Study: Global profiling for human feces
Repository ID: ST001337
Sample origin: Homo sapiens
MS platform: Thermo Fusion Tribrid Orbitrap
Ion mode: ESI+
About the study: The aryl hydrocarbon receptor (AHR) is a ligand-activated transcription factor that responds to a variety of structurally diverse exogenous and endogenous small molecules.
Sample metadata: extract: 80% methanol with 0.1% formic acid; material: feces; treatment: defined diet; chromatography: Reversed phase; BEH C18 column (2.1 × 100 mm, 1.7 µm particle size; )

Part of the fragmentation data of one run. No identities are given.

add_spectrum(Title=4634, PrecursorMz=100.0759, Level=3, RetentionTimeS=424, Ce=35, mass=[56.050, 56.056, 80.341, 82.066, 100.076], intensity=[43, 10, 10, 14, 100])

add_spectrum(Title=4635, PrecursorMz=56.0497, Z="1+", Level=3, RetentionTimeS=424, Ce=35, mass=[52.657, 53.038, 53.749, 53.872, 56.050], intensity=[54, 53, 47, 58, 100])

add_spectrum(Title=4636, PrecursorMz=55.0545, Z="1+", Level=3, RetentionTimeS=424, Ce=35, mass=[51.449, 51.454], intensity=[98, 100])

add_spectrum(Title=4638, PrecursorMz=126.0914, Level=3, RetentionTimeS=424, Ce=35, mass=[51.470, 52.256, 55.911], intensity=[94, 91, 100])

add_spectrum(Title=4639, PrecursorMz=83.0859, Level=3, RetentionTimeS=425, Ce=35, mass=[55.055, 78.338], intensity=[100, 58])

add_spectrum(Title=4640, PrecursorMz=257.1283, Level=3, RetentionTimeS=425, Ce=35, mass=[148.166, 148.187, 178.287, 229.132, 243.411], intensity=[38, 54, 100, 47, 33])

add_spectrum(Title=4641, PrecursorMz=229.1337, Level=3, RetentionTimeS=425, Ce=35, mass=[65.092, 78.709, 148.178, 178.269, 201.139, 229.134], intensity=[22, 25, 57, 79, 74, 100])

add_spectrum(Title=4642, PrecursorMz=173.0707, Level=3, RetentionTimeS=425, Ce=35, mass=[56.759, 100.032, 118.065, 131.062, 131.565], intensity=[91, 92, 100, 97, 99])

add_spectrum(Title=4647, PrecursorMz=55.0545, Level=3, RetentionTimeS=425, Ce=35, mass=[50.218, 52.549], intensity=[100, 91])

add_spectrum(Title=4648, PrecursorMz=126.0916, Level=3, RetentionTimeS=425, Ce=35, mass=[50.119, 55.054, 62.074], intensity=[5, 100, 5])

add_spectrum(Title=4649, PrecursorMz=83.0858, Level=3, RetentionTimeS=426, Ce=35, mass=[55.054, 55.361, 55.498, 60.497, 60.658, 65.274, 66.139, 66.752, 66.990, 70.251, 71.512, 78.830, 80.615, 81.056], intensity=[100, 12, 11, 9, 12, 9, 11, 11, 9, 10, 10, 11, 11, 10])

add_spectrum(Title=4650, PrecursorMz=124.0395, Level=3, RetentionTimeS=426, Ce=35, mass=[52.304, 52.597, 53.039, 63.599, 66.565, 78.034, 80.050, 96.045, 124.040], intensity=[5, 5, 6, 5, 5, 29, 48, 10, 100])

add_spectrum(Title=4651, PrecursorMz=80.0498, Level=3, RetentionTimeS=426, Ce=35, mass=[53.039, 78.034, 80.050], intensity=[17, 3, 100])

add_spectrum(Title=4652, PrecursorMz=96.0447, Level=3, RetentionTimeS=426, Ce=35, mass=[68.050, 78.034, 96.045], intensity=[10, 19, 100])

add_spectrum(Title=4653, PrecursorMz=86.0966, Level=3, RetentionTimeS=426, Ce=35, mass=[54.494, 56.173, 59.677, 61.463, 61.795, 62.281, 63.170, 64.992, 65.739, 68.291, 76.439, 77.163, 81.733, 83.932], intensity=[100, 97, 77, 90, 99, 76, 83, 78, 75, 84, 75, 83, 86, 84])

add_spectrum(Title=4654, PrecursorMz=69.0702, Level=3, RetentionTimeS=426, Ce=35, mass=[50.700, 51.338, 51.414, 52.653, 55.461, 55.551, 55.622, 56.006, 56.234, 57.100, 59.982, 60.048, 61.330, 61.829], intensity=[100, 91, 82, 96, 92, 87, 79, 88, 79, 83, 99, 81, 78, 77])

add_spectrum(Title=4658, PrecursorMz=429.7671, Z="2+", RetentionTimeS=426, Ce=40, mass=[57.034, 73.029, 87.044, 89.060, 99.044, 101.060, 133.086, 145.086, 177.113, 178.272, 178.290, 230.640, 262.794, 394.389], intensity=[7, 6, 12, 100, 4, 10, 36, 7, 4, 6, 5, 3, 3, 3])

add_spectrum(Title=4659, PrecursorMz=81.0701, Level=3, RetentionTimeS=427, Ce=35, mass=[53.039, 61.852, 64.959, 68.717, 78.971, 79.055, 81.070], intensity=[97, 44, 50, 48, 42, 100, 92])

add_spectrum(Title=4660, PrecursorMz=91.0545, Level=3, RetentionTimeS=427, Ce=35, mass=[65.039, 85.347, 88.834, 91.055], intensity=[44, 19, 17, 100])

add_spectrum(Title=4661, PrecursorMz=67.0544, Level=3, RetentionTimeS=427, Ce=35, mass=[51.024, 51.136, 52.655, 53.110, 54.514, 55.442, 55.858, 57.649, 62.312, 62.586, 62.596, 62.660, 65.038, 65.057], intensity=[100, 30, 34, 33, 29, 30, 32, 30, 27, 26, 30, 28, 34, 32])

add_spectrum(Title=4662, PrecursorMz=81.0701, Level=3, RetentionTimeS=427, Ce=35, mass=[50.966, 51.269, 52.548, 67.212, 79.054], intensity=[95, 80, 88, 91, 100])

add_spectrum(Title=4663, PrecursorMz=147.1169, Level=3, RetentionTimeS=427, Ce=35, mass=[59.087, 59.349, 94.855, 105.070, 137.876], intensity=[72, 75, 80, 100, 67])

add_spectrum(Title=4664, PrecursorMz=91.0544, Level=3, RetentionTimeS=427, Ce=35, mass=[65.039, 67.635, 91.055], intensity=[69, 34, 100])

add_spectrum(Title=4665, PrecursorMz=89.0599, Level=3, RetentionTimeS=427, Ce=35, mass=[51.358, 60.173, 62.858, 65.457, 65.513, 67.981, 68.546, 69.406, 71.017, 71.897, 76.976, 79.452, 79.624, 82.778], intensity=[75, 71, 94, 70, 89, 77, 75, 76, 77, 75, 78, 80, 100, 71])

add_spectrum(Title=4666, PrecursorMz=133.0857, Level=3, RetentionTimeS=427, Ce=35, mass=[52.692, 67.372, 83.875, 97.111], intensity=[97, 100, 92, 100])

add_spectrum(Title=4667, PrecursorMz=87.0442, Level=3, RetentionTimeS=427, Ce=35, mass=[52.019, 58.612, 60.632, 61.203, 62.107, 66.455, 69.063, 70.750, 71.724, 73.477, 74.820, 77.262, 77.677, 81.229], intensity=[87, 75, 74, 82, 91, 83, 70, 83, 89, 77, 79, 81, 100, 79])

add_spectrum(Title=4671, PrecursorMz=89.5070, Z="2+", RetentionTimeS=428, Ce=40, mass=[55.935, 61.472, 72.045, 72.081, 72.937, 74.471, 76.459, 77.999, 87.004, 99.948, 113.964, 120.043, 178.268, 178.284], intensity=[16, 5, 11, 13, 100, 5, 5, 12, 18, 12, 78, 5, 5, 16])

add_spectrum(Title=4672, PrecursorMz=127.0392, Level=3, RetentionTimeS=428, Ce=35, mass=[53.039, 67.018, 67.125, 94.089, 109.028, 127.039], intensity=[9, 5, 5, 4, 8, 100])

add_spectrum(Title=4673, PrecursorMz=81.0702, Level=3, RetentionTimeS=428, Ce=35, mass=[53.039, 63.133, 79.054, 79.078], intensity=[100, 56, 46, 45])

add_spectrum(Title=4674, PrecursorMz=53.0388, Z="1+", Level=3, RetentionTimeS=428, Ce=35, mass=[51.023, 53.040], intensity=[100, 81])

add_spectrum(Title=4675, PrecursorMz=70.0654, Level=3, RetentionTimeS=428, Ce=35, mass=[57.939, 70.065], intensity=[7, 100])

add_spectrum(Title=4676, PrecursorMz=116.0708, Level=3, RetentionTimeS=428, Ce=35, mass=[56.546, 57.845, 58.396, 58.712, 65.458, 65.862, 71.976, 80.462, 81.266, 82.438, 94.764, 100.484, 108.261, 113.017], intensity=[74, 78, 78, 87, 80, 75, 77, 100, 73, 78, 75, 83, 84, 77])

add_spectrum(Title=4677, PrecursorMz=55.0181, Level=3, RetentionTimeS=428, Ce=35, mass=[51.604], intensity=[100])

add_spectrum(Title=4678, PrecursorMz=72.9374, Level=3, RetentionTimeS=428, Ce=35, mass=[55.935, 60.917, 61.564, 72.938], intensity=[45, 32, 25, 100])

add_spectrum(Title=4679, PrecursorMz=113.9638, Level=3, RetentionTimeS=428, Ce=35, mass=[70.165, 72.937, 87.137], intensity=[16, 100, 18])

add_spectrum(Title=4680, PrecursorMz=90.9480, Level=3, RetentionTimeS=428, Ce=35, mass=[58.211, 72.937, 75.548], intensity=[62, 100, 64])

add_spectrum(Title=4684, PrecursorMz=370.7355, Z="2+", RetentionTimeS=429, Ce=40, mass=[55.055, 58.042, 73.029, 80.055, 81.070, 87.044, 89.060, 102.068, 133.086, 177.113, 178.285, 202.078], intensity=[4, 9, 40, 9, 3, 9, 100, 5, 30, 8, 8, 3])

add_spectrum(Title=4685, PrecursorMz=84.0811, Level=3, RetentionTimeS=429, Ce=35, mass=[55.055, 55.368, 56.050, 56.164, 67.054, 82.065, 84.081], intensity=[6, 2, 41, 2, 3, 6, 100])

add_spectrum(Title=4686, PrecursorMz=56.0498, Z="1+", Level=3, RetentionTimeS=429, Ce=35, mass=[52.925, 53.126], intensity=[89, 100])

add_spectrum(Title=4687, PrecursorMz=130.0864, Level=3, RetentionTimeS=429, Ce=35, mass=[51.049, 83.431, 117.984], intensity=[93, 100, 98])

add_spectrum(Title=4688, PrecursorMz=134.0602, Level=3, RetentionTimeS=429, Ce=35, mass=[79.054, 81.649, 105.034, 106.066, 134.060], intensity=[27, 11, 21, 58, 100])

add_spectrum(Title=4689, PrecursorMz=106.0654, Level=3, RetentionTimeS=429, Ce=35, mass=[77.039, 79.055, 80.435, 82.345, 93.366, 95.049, 100.338, 106.065], intensity=[72, 70, 9, 10, 10, 26, 8, 100])

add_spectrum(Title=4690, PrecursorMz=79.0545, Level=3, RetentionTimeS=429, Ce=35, mass=[51.023, 51.291, 77.039, 79.055], intensity=[21, 10, 100, 39])

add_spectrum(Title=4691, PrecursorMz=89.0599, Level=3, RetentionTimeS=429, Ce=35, mass=[57.530, 58.534, 60.142, 62.502, 69.659, 69.963, 70.758, 73.360, 75.945, 79.444, 79.724, 82.921], intensity=[87, 95, 95, 80, 83, 84, 86, 83, 74, 77, 100, 93])

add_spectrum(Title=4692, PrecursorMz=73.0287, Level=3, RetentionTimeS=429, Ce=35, mass=[50.013, 50.900, 53.519, 53.857, 54.102, 54.361, 55.858, 58.929, 61.168, 64.007, 67.683, 70.047, 70.227, 70.626], intensity=[79, 66, 69, 82, 74, 61, 70, 68, 82, 83, 81, 100, 67, 82])

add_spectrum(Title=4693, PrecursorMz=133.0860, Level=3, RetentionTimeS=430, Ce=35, mass=[60.923, 70.752, 88.573, 102.667, 115.673], intensity=[93, 93, 97, 100, 93])

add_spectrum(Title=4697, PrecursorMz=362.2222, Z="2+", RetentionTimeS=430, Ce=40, mass=[58.041, 58.884, 67.638, 70.065, 73.029, 80.055, 87.044, 89.060, 133.086, 162.233, 162.293, 178.284, 198.182, 685.307], intensity=[14, 8, 8, 9, 59, 15, 9, 100, 23, 8, 8, 27, 7, 8])

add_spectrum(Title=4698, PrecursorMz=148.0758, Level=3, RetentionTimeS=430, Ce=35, mass=[51.461, 105.035, 106.066, 130.066, 133.052, 148.076], intensity=[24, 31, 44, 53, 31, 100])

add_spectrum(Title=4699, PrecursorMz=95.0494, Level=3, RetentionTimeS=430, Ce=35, mass=[73.713, 77.039, 95.050], intensity=[27, 100, 60])

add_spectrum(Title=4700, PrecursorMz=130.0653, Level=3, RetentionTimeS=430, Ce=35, mass=[68.688, 77.039, 103.055, 130.065], intensity=[5, 8, 31, 100])

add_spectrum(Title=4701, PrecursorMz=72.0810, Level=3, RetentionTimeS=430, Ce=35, mass=[55.055, 56.050, 57.058, 70.065, 72.081], intensity=[21, 17, 26, 25, 100])

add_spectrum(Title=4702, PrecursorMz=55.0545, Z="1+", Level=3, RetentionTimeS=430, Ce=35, mass=[51.658], intensity=[100])

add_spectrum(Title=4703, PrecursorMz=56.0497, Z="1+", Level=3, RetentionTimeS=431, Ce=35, mass=[50.392, 51.420, 53.824], intensity=[83, 100, 77])

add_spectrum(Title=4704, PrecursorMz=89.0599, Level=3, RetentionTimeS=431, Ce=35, mass=[62.376, 74.573], intensity=[100, 100])

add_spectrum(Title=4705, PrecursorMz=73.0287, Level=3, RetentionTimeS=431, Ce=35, mass=[50.187, 51.582, 51.706, 51.719, 51.790, 53.934, 57.699, 57.987, 58.845, 60.890, 62.872, 67.111, 69.780, 73.028], intensity=[87, 83, 100, 86, 78, 80, 92, 98, 80, 84, 79, 93, 78, 96])

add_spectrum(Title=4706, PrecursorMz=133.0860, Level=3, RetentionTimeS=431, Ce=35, mass=[53.543, 74.546, 76.792], intensity=[100, 83, 79])

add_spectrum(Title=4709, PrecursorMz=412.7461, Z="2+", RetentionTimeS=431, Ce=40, mass=[55.055, 69.034, 73.029, 73.065, 83.049, 87.044, 89.060, 99.044, 111.044, 113.060, 122.065, 133.086, 155.071, 178.283], intensity=[6, 43, 12, 4, 14, 41, 100, 27, 10, 4, 4, 29, 6, 11])

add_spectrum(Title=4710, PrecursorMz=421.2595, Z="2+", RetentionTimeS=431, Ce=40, mass=[55.055, 59.050, 69.034, 73.029, 83.049, 87.044, 89.060, 99.044, 111.044, 133.086, 155.070, 177.112, 178.281], intensity=[4, 3, 38, 12, 14, 38, 100, 24, 9, 31, 5, 5, 7])

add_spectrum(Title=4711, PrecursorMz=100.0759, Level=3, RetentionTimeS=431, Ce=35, mass=[56.050, 68.908, 100.076], intensity=[33, 10, 100])

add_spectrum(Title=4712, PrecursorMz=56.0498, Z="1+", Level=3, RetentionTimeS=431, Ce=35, mass=[56.050], intensity=[100])

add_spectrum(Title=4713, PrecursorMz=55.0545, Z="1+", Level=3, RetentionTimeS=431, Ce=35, mass=[50.198, 52.883, 53.464], intensity=[82, 100, 85])

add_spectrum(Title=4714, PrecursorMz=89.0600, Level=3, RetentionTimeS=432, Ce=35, mass=[64.277, 85.835], intensity=[100, 89])

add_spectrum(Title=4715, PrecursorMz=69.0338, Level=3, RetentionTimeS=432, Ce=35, mass=[59.960, 61.709], intensity=[100, 100])

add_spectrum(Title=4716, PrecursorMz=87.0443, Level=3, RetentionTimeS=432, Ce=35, mass=[50.570, 51.026, 51.391, 51.561, 54.932, 60.406, 63.435, 64.933, 69.113, 69.475, 70.404, 73.008, 75.858, 81.401], intensity=[91, 82, 81, 97, 85, 98, 89, 88, 100, 96, 84, 85, 95, 81])

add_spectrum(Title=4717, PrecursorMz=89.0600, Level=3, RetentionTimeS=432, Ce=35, mass=[58.139, 67.861], intensity=[91, 100])

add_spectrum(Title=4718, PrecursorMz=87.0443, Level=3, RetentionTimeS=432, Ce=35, mass=[54.260, 54.576, 55.086, 55.858, 57.025, 57.212, 60.901, 65.516, 70.728, 71.347, 73.146, 78.188, 79.038, 79.052], intensity=[80, 89, 90, 84, 82, 82, 100, 84, 93, 97, 83, 92, 92, 89])

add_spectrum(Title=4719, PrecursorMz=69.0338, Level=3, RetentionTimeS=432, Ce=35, mass=[58.096, 69.033], intensity=[100, 85])

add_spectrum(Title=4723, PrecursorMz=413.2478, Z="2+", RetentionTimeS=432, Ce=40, mass=[55.055, 69.034, 72.081, 73.029, 83.050, 87.044, 89.060, 90.063, 99.044, 111.045, 125.059, 133.086, 178.271, 178.287], intensity=[7, 42, 6, 7, 14, 48, 100, 7, 24, 11, 4, 34, 6, 8])

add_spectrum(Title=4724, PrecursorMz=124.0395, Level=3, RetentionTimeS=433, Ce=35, mass=[62.106, 75.409, 78.034, 80.050, 81.932, 96.044, 97.474, 106.028, 124.040], intensity=[5, 5, 23, 54, 5, 14, 5, 6, 100])

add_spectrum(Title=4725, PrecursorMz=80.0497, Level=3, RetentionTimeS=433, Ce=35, mass=[53.039, 80.050], intensity=[18, 100])

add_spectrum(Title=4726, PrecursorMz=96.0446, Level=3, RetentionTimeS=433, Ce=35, mass=[50.665, 64.467, 68.050, 78.034, 96.045], intensity=[5, 5, 10, 20, 100])

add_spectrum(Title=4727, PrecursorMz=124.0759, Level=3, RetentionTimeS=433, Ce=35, mass=[79.055, 81.058, 81.068, 94.065, 96.081, 106.066, 124.076], intensity=[50, 64, 18, 18, 100, 18, 83])

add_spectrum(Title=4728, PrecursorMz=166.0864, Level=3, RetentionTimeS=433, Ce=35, mass=[53.973, 64.169, 95.216, 96.081, 103.289, 106.066, 107.073, 120.080, 121.090, 122.096, 124.075, 148.077, 148.170, 166.087], intensity=[5, 5, 5, 100, 6, 24, 19, 11, 6, 6, 30, 5, 5, 8])

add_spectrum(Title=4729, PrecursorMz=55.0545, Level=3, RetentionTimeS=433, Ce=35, mass=[50.420, 50.945], intensity=[100, 97])

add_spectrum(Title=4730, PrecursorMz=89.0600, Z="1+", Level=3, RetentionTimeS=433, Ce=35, mass=[50.188, 54.898, 76.463], intensity=[100, 100, 92])

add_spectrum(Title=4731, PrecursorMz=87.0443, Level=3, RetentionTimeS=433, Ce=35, mass=[60.426], intensity=[100])

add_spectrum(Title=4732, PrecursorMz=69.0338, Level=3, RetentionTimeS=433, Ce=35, mass=[51.268, 52.864, 53.783, 54.108, 54.752, 55.656, 57.334, 57.916, 59.252, 61.347, 62.204, 63.043, 63.226, 66.224], intensity=[91, 74, 73, 75, 78, 98, 82, 79, 100, 71, 81, 69, 88, 75])

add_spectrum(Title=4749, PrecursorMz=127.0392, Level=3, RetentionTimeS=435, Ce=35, mass=[53.039, 53.918, 70.135, 109.028, 127.039], intensity=[8, 4, 5, 7, 100])

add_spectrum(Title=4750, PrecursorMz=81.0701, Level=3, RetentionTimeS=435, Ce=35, mass=[51.553, 53.039, 53.302, 59.878, 79.055, 81.070], intensity=[43, 100, 51, 38, 87, 95])

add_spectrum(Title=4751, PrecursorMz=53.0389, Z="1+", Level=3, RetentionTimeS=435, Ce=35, mass=[51.023, 51.263], intensity=[100, 50])

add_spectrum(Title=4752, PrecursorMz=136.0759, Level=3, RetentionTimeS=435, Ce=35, mass=[73.642, 77.039, 91.054, 93.058, 93.070, 95.049, 103.702, 108.081, 136.076], intensity=[7, 100, 72, 14, 32, 29, 7, 10, 61])

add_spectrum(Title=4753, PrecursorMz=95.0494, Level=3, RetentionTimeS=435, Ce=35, mass=[51.023, 68.978, 77.039, 95.049], intensity=[18, 16, 100, 82])

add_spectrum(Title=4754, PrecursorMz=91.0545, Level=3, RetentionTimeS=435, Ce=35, mass=[65.039, 91.054], intensity=[63, 100])

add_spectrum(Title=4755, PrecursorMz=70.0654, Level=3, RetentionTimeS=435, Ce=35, mass=[65.282, 70.065], intensity=[8, 100])

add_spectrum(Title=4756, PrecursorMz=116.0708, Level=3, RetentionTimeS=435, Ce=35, mass=[62.621, 90.675], intensity=[100, 90])

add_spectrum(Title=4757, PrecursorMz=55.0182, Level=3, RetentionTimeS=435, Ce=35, mass=[52.833, 53.459], intensity=[100, 96])

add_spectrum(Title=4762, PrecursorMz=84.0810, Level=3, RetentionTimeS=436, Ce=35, mass=[55.055, 56.050, 67.055, 81.849, 82.065, 84.081], intensity=[7, 46, 3, 3, 8, 100])

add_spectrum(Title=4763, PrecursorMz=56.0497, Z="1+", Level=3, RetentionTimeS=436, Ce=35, mass=[51.050, 52.039, 53.063], intensity=[86, 86, 100])

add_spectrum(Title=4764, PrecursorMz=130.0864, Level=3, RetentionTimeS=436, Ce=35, mass=[80.925], intensity=[100])

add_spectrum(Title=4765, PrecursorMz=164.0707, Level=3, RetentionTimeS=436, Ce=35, mass=[77.039, 91.054, 93.070, 95.049, 108.045, 108.081, 136.076, 164.070], intensity=[10, 17, 11, 9, 4, 8, 100, 3])

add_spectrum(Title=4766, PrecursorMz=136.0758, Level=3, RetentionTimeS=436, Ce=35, mass=[65.039, 77.039, 91.055, 93.059, 93.072, 93.345, 95.049, 105.046, 108.082, 136.076], intensity=[12, 71, 80, 14, 29, 7, 73, 8, 22, 100])
